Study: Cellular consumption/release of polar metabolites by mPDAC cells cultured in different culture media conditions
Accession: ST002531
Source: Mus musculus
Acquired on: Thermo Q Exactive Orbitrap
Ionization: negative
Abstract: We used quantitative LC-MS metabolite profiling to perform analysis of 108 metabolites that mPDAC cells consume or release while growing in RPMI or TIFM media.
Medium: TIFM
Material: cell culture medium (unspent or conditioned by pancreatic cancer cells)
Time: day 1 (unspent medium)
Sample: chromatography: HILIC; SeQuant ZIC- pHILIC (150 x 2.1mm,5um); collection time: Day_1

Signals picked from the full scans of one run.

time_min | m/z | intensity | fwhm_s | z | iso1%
7.75 | 285.088 | 4.6e4 | 14 | - | -
7.75 | 250.953 | 4.6e4 | 12 | - | -
7.75 | 114.021 | 2.1e4 | 34 | - | -
7.75 | 257.927 | 1.9e4 | 19 | - | -
7.77 | 256.034 | 4.1e4 | 17 | - | -
7.77 | 384.961 | 3.9e4 | 13 | - | -
7.77 | 213.003 | 3.8e4 | 12 | - | -
7.77 | 320.898 | 3.5e4 | 24 | - | -
7.77 | 194.941 | 3.4e4 | 29 | - | -
7.77 | 142.918 | 2.8e4 | 25 | - | -
7.77 | 235.010 | 2.7e4 | 14 | - | -
7.77 | 156.044 | 2.5e4 | 12 | - | -
7.77 | 137.942 | 2.5e4 | 53 | - | -
7.77 | 477.221 | 2.0e4 | 13 | - | -
7.77 | 199.956 | 1.9e4 | 56 | - | -
7.79 | 324.994 | 2.5e5 | 16 | 1 | 13
7.79 | 152.025 | 2.0e5 | 14 | - | -
7.79 | 198.956 | 1.3e5 | 33 | - | -
7.79 | 137.988 | 1.3e5 | 23 | - | -
7.79 | 138.989 | 8.3e4 | 104 | - | -
7.79 | 173.010 | 7.3e4 | 13 | - | -
7.79 | 325.044 | 5.4e4 | 8 | - | -
7.79 | 122.969 | 5.0e4 | 33 | - | -
7.79 | 191.021 | 3.5e4 | 33 | - | -
7.79 | 220.938 | 2.0e4 | 31 | - | -
7.81 | 389.161 | 7.2e4 | 14 | - | -
7.81 | 280.071 | 4.6e4 | 13 | - | -
7.81 | 232.952 | 4.4e4 | 14 | - | -
7.81 | 323.033 | 3.2e4 | 14 | - | -
7.81 | 108.021 | 3.0e4 | 7 | - | -
7.81 | 98.026 | 2.8e4 | 28 | - | -
7.81 | 290.023 | 2.3e4 | 12 | - | -
7.81 | 436.861 | 2.2e4 | 14 | - | -
7.81 | 266.948 | 2.1e4 | 12 | - | -
7.83 | 298.916 | 7.2e4 | 29 | - | -
7.83 | 173.058 | 5.6e4 | 11 | - | -
7.83 | 230.954 | 4.8e4 | 12 | - | -
7.83 | 150.020 | 3.5e4 | 12 | - | -
7.83 | 346.942 | 2.2e4 | 12 | - | -
7.83 | 360.891 | 2.0e4 | 11 | - | -
7.83 | 553.771 | 1.9e4 | 8 | - | -
7.83 | 261.007 | 1.9e4 | 11 | - | -
7.85 | 151.032 | 6.3e4 | 12 | - | -
7.85 | 228.934 | 4.8e4 | 35 | - | -
7.85 | 162.962 | 3.2e4 | 19 | - | -
7.85 | 242.963 | 2.6e4 | 63 | - | -
7.85 | 398.876 | 2.5e4 | 25 | - | -
7.85 | 340.129 | 2.3e4 | 14 | - | -
7.85 | 151.041 | 2.3e4 | 14 | - | -
7.85 | 215.027 | 2.1e4 | 14 | - | -
7.85 | 87.046 | 2.0e4 | 29 | - | -
7.87 | 151.044 | 3.6e4 | 11 | - | -
7.87 | 276.534 | 3.6e4 | 13 | - | -
7.87 | 200.097 | 3.2e4 | 8 | - | -
7.87 | 151.008 | 3.1e4 | 10 | - | -
7.87 | 156.007 | 2.8e4 | 10 | - | -
7.87 | 151.050 | 2.0e4 | 13 | - | -
7.87 | 364.984 | 1.9e4 | 11 | - | -
7.89 | 210.933 | 8.1e4 | 40 | - | -
7.89 | 77.015 | 5.2e4 | 37 | - | -
7.89 | 197.960 | 3.8e4 | 38 | - | -
7.89 | 184.970 | 3.2e4 | 36 | - | -
7.89 | 289.108 | 2.5e4 | 14 | - | -
7.89 | 107.935 | 2.4e4 | 19 | - | -
7.89 | 156.945 | 2.1e4 | 37 | - | -
7.89 | 160.951 | 2.0e4 | 41 | - | -
7.91 | 208.936 | 1.7e5 | 42 | - | -
7.91 | 166.959 | 4.4e4 | 35 | - | -
7.91 | 333.137 | 4.0e4 | 11 | - | -
7.91 | 209.936 | 2.2e4 | 36 | - | -
7.91 | 116.026 | 2.0e4 | 29 | - | -
7.93 | 188.941 | 6.9e4 | 38 | - | -
7.93 | 282.087 | 5.6e4 | 15 | - | -
7.93 | 120.050 | 3.5e4 | 10 | - | -
7.93 | 662.389 | 2.1e4 | 19 | - | -
7.95 | 355.069 | 5.2e4 | 10 | - | -
7.95 | 188.419 | 2.0e4 | 8 | - | -
7.97 | 187.099 | 1.2e5 | 12 | - | -
7.97 | 288.024 | 9.7e4 | 8 | - | -
7.97 | 293.040 | 5.4e4 | 7 | - | -
7.97 | 210.046 | 2.2e4 | 7 | - | -
7.99 | 416.010 | 1.1e5 | 7 | - | -
7.99 | 114.052 | 4.4e4 | 6 | - | -
7.99 | 94.990 | 3.3e4 | 13 | - | -
7.99 | 74.024 | 2.8e4 | 7 | - | -
7.99 | 180.099 | 2.5e4 | 11 | - | -
7.99 | 94.972 | 2.3e4 | 27 | - | -
7.99 | 167.059 | 2.0e4 | 6 | - | -
8.01 | 337.036 | 1.9e5 | 9 | - | -
8.01 | 339.032 | 8.0e4 | 8 | - | -
8.01 | 338.189 | 3.4e4 | 4 | - | -
8.01 | 415.013 | 2.6e4 | 5 | - | -
8.01 | 130.052 | 2.0e4 | 47 | - | -
8.03 | 276.160 | 1.4e5 | 12 | - | -
8.03 | 301.128 | 9.0e4 | 14 | - | -
8.03 | 340.028 | 5.7e4 | 6 | - | -
8.03 | 354.035 | 3.4e4 | 5 | - | -
8.03 | 157.052 | 2.5e4 | 15 | - | -
8.05 | 76.971 | 2.6e5 | 37 | - | -
8.05 | 118.070 | 8.6e4 | 12 | - | -
8.05 | 637.995 | 7.4e4 | 7 | - | -
8.05 | 94.985 | 7.3e4 | 9 | - | -
8.05 | 215.094 | 4.8e4 | 11 | - | -
8.05 | 138.021 | 4.7e4 | 6 | - | -
8.05 | 359.980 | 3.4e4 | 8 | - | -
8.05 | 115.922 | 2.6e4 | 32 | - | -
8.05 | 302.674 | 2.4e4 | 6 | - | -
8.07 | 164.076 | 1.9e5 | 13 | - | -
8.07 | 188.095 | 1.2e5 | 33 | - | -
8.07 | 94.978 | 9.2e4 | 24 | - | -
8.07 | 187.111 | 8.6e4 | 9 | - | -
8.07 | 290.140 | 7.0e4 | 7 | - | -
8.07 | 495.118 | 5.9e4 | 8 | - | -
8.07 | 256.238 | 5.0e4 | 8 | - | -
8.07 | 304.018 | 4.6e4 | 5 | - | -
8.07 | 340.920 | 3.9e4 | 7 | - | -
8.07 | 127.949 | 3.4e4 | 6 | - | -
8.07 | 227.131 | 3.3e4 | 21 | - | -
8.07 | 85.250 | 3.3e4 | 6 | - | -
8.09 | 262.051 | 6.9e4 | 20 | - | -
8.09 | 149.316 | 4.9e4 | 9 | - | -
8.09 | 345.181 | 4.5e4 | 9 | - | -
8.11 | 236.006 | 2.1e5 | 29 | - | -
8.11 | 74.024 | 2.0e5 | 6 | - | -
8.11 | 132.031 | 1.0e5 | 16 | - | -
8.11 | 312.163 | 1.0e5 | 13 | - | -
8.11 | 120.068 | 9.1e4 | 14 | - | -
8.11 | 398.133 | 8.4e4 | 18 | - | -
8.11 | 261.086 | 7.0e4 | 18 | - | -
8.11 | 188.417 | 5.7e4 | 9 | - | -
8.11 | 115.603 | 5.6e4 | 16 | - | -
8.11 | 79.106 | 5.4e4 | 15 | - | -
8.11 | 92.471 | 5.3e4 | 8 | - | -
8.11 | 323.050 | 4.4e4 | 9 | - | -
8.11 | 115.041 | 4.2e4 | 7 | - | -
8.13 | 238.004 | 2.6e5 | 27 | - | -
8.13 | 198.036 | 1.5e5 | 22 | - | -
8.13 | 154.064 | 1.4e5 | 12 | - | -
8.13 | 240.062 | 1.3e5 | 20 | - | -
8.13 | 424.130 | 1.2e5 | 9 | - | -
8.13 | 464.142 | 9.4e4 | 7 | - | -
8.13 | 523.377 | 8.6e4 | 15 | - | -
8.13 | 138.015 | 8.6e4 | 7 | - | -
8.13 | 350.363 | 8.1e4 | 14 | - | -
8.13 | 285.123 | 7.7e4 | 22 | - | -
8.13 | 159.557 | 7.4e4 | 18 | - | -
8.13 | 85.192 | 6.1e4 | 13 | - | -
8.13 | 162.539 | 6.0e4 | 16 | - | -
8.13 | 287.175 | 6.0e4 | 16 | - | -
8.13 | 98.803 | 6.0e4 | 8 | - | -
8.13 | 221.007 | 5.7e4 | 14 | - | -
8.13 | 136.086 | 5.5e4 | 15 | - | -
8.13 | 97.989 | 4.8e4 | 16 | - | -
8.13 | 411.496 | 4.7e4 | 12 | - | -
8.13 | 85.186 | 3.9e4 | 14 | - | -
8.15 | 394.213 | 2.0e5 | 24 | 1 | 23
8.15 | 123.049 | 1.3e5 | 12 | - | -
8.15 | 159.560 | 1.2e5 | 11 | - | -
8.15 | 80.012 | 1.0e5 | 33 | - | -
8.15 | 189.079 | 9.3e4 | 27 | - | -
8.15 | 144.137 | 6.8e4 | 14 | - | -
8.15 | 197.527 | 6.6e4 | 14 | - | -
8.15 | 423.932 | 6.6e4 | 16 | - | -
8.15 | 168.752 | 6.4e4 | 14 | - | -
8.15 | 165.602 | 6.2e4 | 7 | - | -
8.15 | 80.040 | 5.8e4 | 13 | - | -
8.15 | 199.002 | 5.7e4 | 9 | - | -
8.15 | 250.851 | 5.7e4 | 18 | - | -
8.15 | 242.043 | 5.6e4 | 24 | - | -
8.15 | 264.922 | 5.6e4 | 16 | - | -
8.15 | 384.525 | 5.3e4 | 15 | - | -
8.15 | 105.986 | 5.2e4 | 11 | - | -
8.15 | 135.041 | 5.2e4 | 11 | - | -
8.15 | 104.413 | 5.1e4 | 6 | - | -
8.15 | 179.924 | 5.1e4 | 9 | - | -
8.15 | 257.005 | 5.0e4 | 20 | - | -
8.15 | 146.693 | 4.9e4 | 15 | - | -
8.15 | 125.903 | 4.8e4 | 14 | - | -
8.15 | 184.704 | 4.5e4 | 19 | - | -
8.15 | 107.594 | 4.4e4 | 12 | - | -
8.15 | 88.799 | 4.1e4 | 14 | - | -
8.15 | 87.592 | 4.0e4 | 11 | - | -
8.15 | 103.898 | 3.7e4 | 15 | - | -
8.15 | 98.792 | 3.7e4 | 11 | - | -
8.15 | 86.021 | 3.7e4 | 15 | - | -
8.15 | 74.844 | 3.4e4 | 18 | - | -
8.17 | 74.024 | 2.6e5 | 5 | - | -
8.17 | 80.289 | 2.2e5 | 14 | - | -
8.17 | 230.988 | 2.1e5 | 95 | - | -
8.17 | 157.086 | 1.9e5 | 14 | - | -
8.17 | 359.137 | 1.2e5 | 11 | - | -
8.17 | 191.053 | 1.1e5 | 18 | - | -
8.17 | 343.134 | 1.1e5 | 13 | - | -
8.17 | 477.242 | 1.0e5 | 12 | - | -
8.17 | 96.010 | 9.5e4 | 98 | - | -
8.17 | 865.182 | 8.9e4 | 11 | - | -
8.17 | 91.950 | 8.9e4 | 14 | - | -
8.17 | 423.938 | 8.4e4 | 20 | - | -
8.17 | 234.057 | 8.2e4 | 16 | - | -
8.17 | 484.226 | 8.0e4 | 14 | - | -
